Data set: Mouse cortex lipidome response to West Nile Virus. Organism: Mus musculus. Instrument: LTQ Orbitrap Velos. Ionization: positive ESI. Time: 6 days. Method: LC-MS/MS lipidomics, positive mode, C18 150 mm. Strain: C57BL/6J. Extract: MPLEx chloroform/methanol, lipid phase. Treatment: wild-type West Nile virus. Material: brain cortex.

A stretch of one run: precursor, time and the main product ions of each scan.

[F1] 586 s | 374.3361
BEGIN PEAKS
- 109.9908|43.9
- 128.9534|91.4
- 149.0943|86.5
- 149.1966|34.4
- 183.0750|40.5
- 248.2071|78.2
- 255.2308|76.4
- 276.2031|100.0
- 299.7328|50.7
- 336.2514|79.7
END PEAKS

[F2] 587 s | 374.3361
BEGIN PEAKS
- 99.0134|6.1
- 137.0290|5.1
- 139.1425|5.0
- 149.1166|7.9
- 169.2164|6.9
- 178.0194|5.0
- 183.1008|5.1
- 188.0835|5.5
- 200.0814|5.7
- 208.0303|5.5
- 228.0597|5.0
- 232.1098|5.7
- 233.1772|6.4
- 255.2313|21.9
- 256.1494|7.1
- 258.2146|5.8
- 264.2302|6.0
- 274.2433|5.2
- 275.1736|31.2
- 276.1988|100.0
- 289.0204|17.7
- 292.3168|10.9
- 293.2265|57.1
- 294.1124|24.5
- 311.2752|5.3
- 312.3073|7.8
- 317.1559|8.8
- 318.1078|8.4
- 329.1997|15.5
- 332.2397|16.1
- 336.2725|18.1
- 339.1665|9.5
- 356.2414|65.3
- 357.2690|11.0
- 357.9963|32.7
- 374.3404|79.8
END PEAKS

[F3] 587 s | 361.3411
BEGIN PEAKS
- 95.0853|5.7
- 121.1005|3.3
- 319.2310|3.5
- 326.2469|10.0
- 341.2234|4.3
- 343.2727|100.0
- 359.2354|8.4
END PEAKS

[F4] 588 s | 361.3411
BEGIN PEAKS
- 177.0307|3.5
- 223.0527|3.1
- 314.9293|3.1
- 316.2085|100.0
- 317.0541|3.4
- 329.2302|6.6
- 343.2997|61.2
- 344.0633|5.3
END PEAKS

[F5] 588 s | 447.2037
BEGIN PEAKS
- 165.0309|3.2
- 241.0618|1.6
- 297.1246|2.9
- 315.2314|1.0
- 318.2421|2.0
- 332.2580|1.7
- 353.1873|29.7
- 391.1429|17.1
- 395.2941|1.0
- 412.3207|1.8
- 413.3042|6.4
- 430.3308|6.8
- 447.2050|100.0
END PEAKS

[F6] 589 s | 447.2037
BEGIN PEAKS
- 297.1522|3.3
- 335.1118|3.1
- 349.2672|5.7
- 353.1886|67.2
- 391.1457|100.0
- 412.3232|5.1
- 413.3293|5.5
- 429.3587|3.8
- 430.3358|68.3
END PEAKS

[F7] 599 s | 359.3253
BEGIN PEAKS
- 183.0892|5.4
- 188.1243|3.5
- 245.1306|5.5
- 261.1377|7.0
- 263.0214|3.7
- 296.2898|33.1
- 301.1447|4.6
- 313.2808|5.5
- 314.3722|100.0
- 324.3211|3.2
- 340.7044|12.6
- 341.3358|18.3
- 342.2218|16.4
END PEAKS

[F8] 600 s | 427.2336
BEGIN PEAKS
- 111.0149|4.9
- 128.9635|12.8
- 269.1522|100.0
- 287.1575|24.1
- 409.3426|7.1
END PEAKS

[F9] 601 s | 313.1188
BEGIN PEAKS
- 83.0813|32.3
- 174.9988|23.5
- 227.1016|9.8
- 231.1166|3.4
- 241.2191|4.4
- 257.0222|100.0
- 294.3115|7.2
- 295.2193|17.2
- 296.3188|17.1
END PEAKS

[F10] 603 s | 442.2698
BEGIN PEAKS
- 128.9353|9.5
- 179.2071|5.0
- 263.0906|6.8
- 264.1447|5.0
- 269.2806|9.5
- 270.2085|11.6
- 277.1831|7.4
- 297.1660|6.6
- 299.1443|7.2
- 316.2559|7.5
- 323.2977|22.4
- 329.3715|7.6
- 337.2882|15.0
- 339.2323|13.5
- 342.3240|17.4
- 344.3748|4.9
- 351.1987|16.6
- 355.2388|10.1
- 357.2179|12.1
- 361.3588|8.8
- 365.1921|9.3
- 369.2409|14.5
- 372.2670|7.7
- 378.1311|6.3
- 379.2231|42.4
- 380.1591|15.9
- 382.2871|23.6
- 384.2465|8.1
- 396.7626|5.0
- 397.3787|100.0
- 400.2017|7.5
- 407.3165|10.7
- 409.9410|13.0
- 411.3839|9.7
- 424.3188|97.8
- 425.3019|63.0
END PEAKS

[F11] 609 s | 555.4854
BEGIN PEAKS
- 278.2168|12.0
- 503.4633|5.6
- 520.4601|19.8
- 521.4528|26.7
- 538.4657|100.0
- 539.5118|4.6
- 555.4802|53.1
END PEAKS

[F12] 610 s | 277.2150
BEGIN PEAKS
- 109.0196|4.9
- 135.1552|5.8
- 137.1006|4.0
- 145.0557|3.8
- 148.1229|4.0
- 162.1822|11.9
- 163.1192|6.5
- 164.1295|4.0
- 168.1068|3.1
- 170.1919|7.0
- 176.1077|9.6
- 177.1820|6.5
- 178.1549|3.7
- 189.2110|4.9
- 191.1744|4.3
- 196.1095|6.9
- 203.0312|3.5
- 215.2034|3.1
- 217.1783|8.1
- 222.2607|6.9
- 224.1959|3.5
- 233.0970|5.5
- 241.2570|5.1
- 242.2197|9.0
- 243.2001|30.7
- 259.1761|46.5
- 260.2332|100.0
- 261.2623|72.0
END PEAKS

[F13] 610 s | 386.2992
BEGIN PEAKS
- 93.0697|63.1
- 95.0489|56.9
- 95.0852|100.0
- 97.0649|56.0
- 98.9174|45.7
- 99.8988|48.1
- 106.8487|46.8
- 121.1004|58.0
- 168.1020|56.2
- 180.1373|62.3
- 182.1175|83.2
- 333.2748|61.0
END PEAKS

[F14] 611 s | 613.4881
BEGIN PEAKS
- 128.9532|3.4
- 300.2157|27.0
- 318.2263|100.0
- 334.2192|4.6
- 336.2363|10.3
- 358.0625|3.1
- 527.2120|7.2
- 577.4539|8.8
END PEAKS

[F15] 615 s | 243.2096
BEGIN PEAKS
- 105.1434|3.3
- 109.1425|7.9
- 119.0534|5.8
- 121.1224|18.5
- 131.0198|28.2
- 133.0538|10.8
- 135.1293|20.7
- 145.1434|31.5
- 147.0768|30.0
- 149.1951|11.1
- 159.0582|45.9
- 161.0877|29.6
- 163.1300|9.2
- 173.1062|100.0
- 175.1018|20.4
- 187.1115|76.3
- 201.1413|47.6
- 215.2384|35.4
- 225.0854|5.4
END PEAKS

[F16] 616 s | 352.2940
BEGIN PEAKS
- 152.1301|8.7
- 152.9569|3.9
- 166.0555|15.5
- 190.0051|6.9
- 192.2308|5.1
- 194.1377|4.3
- 197.9911|5.4
- 208.0392|5.5
- 209.1214|5.2
- 210.1252|17.8
- 222.1407|3.9
- 224.0143|5.1
- 251.1254|8.4
- 252.0849|3.7
- 265.2029|6.2
- 266.2326|6.0
- 268.0315|4.8
- 270.3077|3.1
- 274.2184|3.6
- 279.3069|4.7
- 282.3120|8.7
- 289.1849|18.1
- 292.9559|4.2
- 294.2619|100.0
- 296.3248|11.2
- 308.1454|5.6
- 311.3371|5.4
- 316.3156|3.3
- 317.1893|4.0
- 320.2055|5.3
- 334.3406|48.9
- 335.3171|69.4
END PEAKS

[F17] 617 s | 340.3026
BEGIN PEAKS
- 194.1148|3.4
- 206.1134|8.5
- 228.1322|6.9
- 240.1326|42.4
- 246.1460|6.7
- 316.2237|13.2
- 322.2105|69.4
- 324.9833|4.4
- 338.2055|100.0
END PEAKS

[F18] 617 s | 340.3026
BEGIN PEAKS
- 155.1578|3.8
- 227.9816|4.9
- 240.0861|22.5
- 292.3221|3.4
- 300.3475|4.6
- 305.2859|6.5
- 322.2453|100.0
- 323.2937|3.3
- 338.1804|15.4
END PEAKS

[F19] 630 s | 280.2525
BEGIN PEAKS
- 165.1113|3.3
- 244.2056|3.5
- 245.1671|38.2
- 262.1820|11.7
- 263.2101|100.0
END PEAKS

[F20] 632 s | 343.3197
BEGIN PEAKS
- 114.1166|17.9
- 128.0485|6.0
- 134.0721|4.8
- 141.0083|3.5
- 157.0942|3.8
- 182.1180|7.3
- 184.0257|10.3
- 191.1504|7.1
- 214.2392|9.0
- 216.0080|3.3
- 222.0749|3.8
- 225.0883|8.6
- 231.0779|3.7
- 239.1251|3.4
- 242.0155|5.9
- 243.0329|31.9
- 255.1104|3.6
- 267.2523|4.7
- 269.1579|7.3
- 271.1916|6.7
- 277.1921|3.7
- 278.2580|8.3
- 279.2811|6.1
- 280.2709|25.8
- 283.0400|3.7
- 284.2230|4.2
- 293.1961|4.3
- 295.1378|9.4
- 296.2491|10.3
- 297.2892|10.5
- 298.2373|35.7
- 311.2433|5.0
- 313.0291|4.1
- 325.1987|100.0
- 326.1291|29.9
- 327.1396|9.8
END PEAKS

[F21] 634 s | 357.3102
BEGIN PEAKS
- 115.0291|5.4
- 245.1722|10.8
- 268.9522|10.2
- 294.2115|28.8
- 311.3390|3.5
- 312.2073|100.0
- 329.1623|4.5
- 339.3040|19.6
END PEAKS

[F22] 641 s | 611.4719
BEGIN PEAKS
- 106.8473|3.8
- 122.8733|3.6
- 139.0681|3.4
- 140.8635|3.3
- 149.0445|11.7
- 163.1693|3.2
- 221.0835|23.8
- 222.0846|9.4
- 239.0941|8.6
- 240.0957|4.5
- 266.7672|4.1
- 281.0502|10.1
- 282.0516|5.8
- 285.0098|7.3
- 286.0085|5.1
- 299.0612|7.8
- 300.0631|12.2
- 316.1914|4.7
- 317.1066|3.4
- 317.7295|3.8
- 355.0689|68.4
- 356.0692|100.0
- 357.0670|9.1
- 368.4368|3.3
- 401.9812|9.8
- 415.0352|5.8
- 416.0385|11.1
- 419.9934|4.1
- 499.2415|6.2
- 543.4528|3.4
- 611.4635|10.9
END PEAKS

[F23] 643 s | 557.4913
BEGIN PEAKS
- 95.0849|1.6
- 109.1005|1.5
- 385.2764|1.4
- 397.3335|1.9
- 399.3464|1.2
- 411.3489|1.2
- 435.3521|1.2
- 505.4301|6.9
- 522.4513|5.6
- 523.4408|36.8
- 539.4647|7.9
- 540.4670|32.1
- 557.4927|100.0
END PEAKS

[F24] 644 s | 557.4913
BEGIN PEAKS
- 278.2238|7.0
- 279.1506|5.8
- 385.2621|10.7
- 481.4641|4.2
- 499.4124|9.3
- 505.3951|4.9
- 512.3992|3.1
- 521.4995|7.8
- 522.4606|26.0
- 523.4202|19.9
- 539.3955|50.4
- 540.4033|100.0
- 541.0294|4.1
- 548.6952|3.0
END PEAKS

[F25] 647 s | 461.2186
BEGIN PEAKS
- 297.1089|5.3
- 348.9989|3.6
- 353.2081|93.2
- 354.2913|4.0
- 363.3954|4.2
- 405.1672|100.0
- 406.2018|5.7
- 426.4132|4.1
- 443.2588|11.5
- 444.3455|37.5
END PEAKS

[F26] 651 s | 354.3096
BEGIN PEAKS
- 103.0743|49.2
- 128.1333|8.5
- 138.1564|6.0
- 155.0174|10.9
- 168.1824|7.5
- 175.1489|48.7
- 179.9493|5.4
- 183.9128|4.1
- 187.0431|4.7
- 193.2328|5.8
- 196.2337|3.9
- 197.2290|4.5
- 214.0052|5.8
- 224.1946|3.0
- 243.0616|3.3
- 256.2173|6.3
- 264.0922|4.3
- 267.0240|55.1
- 269.2204|8.6
- 270.2009|7.1
- 271.9718|3.1
- 280.2687|4.2
- 285.1091|11.6
- 290.1042|3.0
- 291.2864|14.9
- 294.1457|5.1
- 309.1472|100.0
- 318.2982|8.8
- 322.0709|25.0
- 336.2611|49.9
- 337.2032|96.1
- 354.3085|25.5
END PEAKS

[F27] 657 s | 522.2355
BEGIN PEAKS
- 337.2264|9.0
- 449.0784|100.0
- 466.2076|12.8
- 479.3455|3.1
- 504.4069|23.9
- 505.2669|51.6
END PEAKS

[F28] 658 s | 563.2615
BEGIN PEAKS
- 237.1623|4.8
- 238.1150|5.3
- 240.1526|5.5
- 266.0899|17.5
- 284.1775|12.1
- 284.9736|11.8
- 309.2725|6.1
- 318.2214|5.5
- 321.3691|6.6
- 349.1497|5.4
- 353.1467|6.9
- 391.3425|6.5
- 392.2655|5.0
- 401.0600|4.9
- 463.3456|4.7
- 465.3772|11.4
- 479.8282|4.7
- 482.4515|6.0
- 487.4002|15.0
- 491.8504|4.8
- 499.3972|4.9
- 500.2630|5.9
- 501.1241|7.5
- 502.2311|11.4
- 503.2525|11.6
- 505.3539|17.1
- 507.2471|100.0
- 517.3630|10.2
- 518.3709|30.5
- 519.0910|24.2
- 520.3041|12.4
- 531.2716|17.2
- 544.6302|10.4
- 545.4094|52.6
- 546.2986|7.3
- 553.8054|5.7
END PEAKS

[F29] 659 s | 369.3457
BEGIN PEAKS
- 106.8469|3.2
- 149.0442|7.6
- 227.0457|24.1
- 245.2224|3.3
- 257.0557|5.0
- 313.1194|12.9
- 327.0770|100.0
- 328.0800|5.8
- 369.3491|23.5
END PEAKS

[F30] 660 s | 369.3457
BEGIN PEAKS
- 111.1360|3.8
- 147.1320|3.7
- 215.1202|9.7
- 226.1824|15.9
- 227.0096|34.0
- 229.1724|3.4
- 243.0368|6.8
- 257.1305|8.6
- 259.0961|4.5
- 265.3176|3.6
- 272.2651|3.1
- 273.2821|3.4
- 278.2223|8.6
- 280.2032|34.6
- 281.0562|28.4
- 282.9877|26.0
- 287.2132|6.1
- 296.2278|4.2
- 306.1393|6.1
- 309.1735|4.5
- 311.2809|13.5
- 313.1347|100.0
- 324.2723|17.5
- 327.0366|81.3
- 328.1880|4.5
- 333.2925|4.6
- 335.2911|3.4
- 337.3907|3.6
- 341.1898|5.5
- 351.2562|62.7
- 352.1536|11.4
END PEAKS
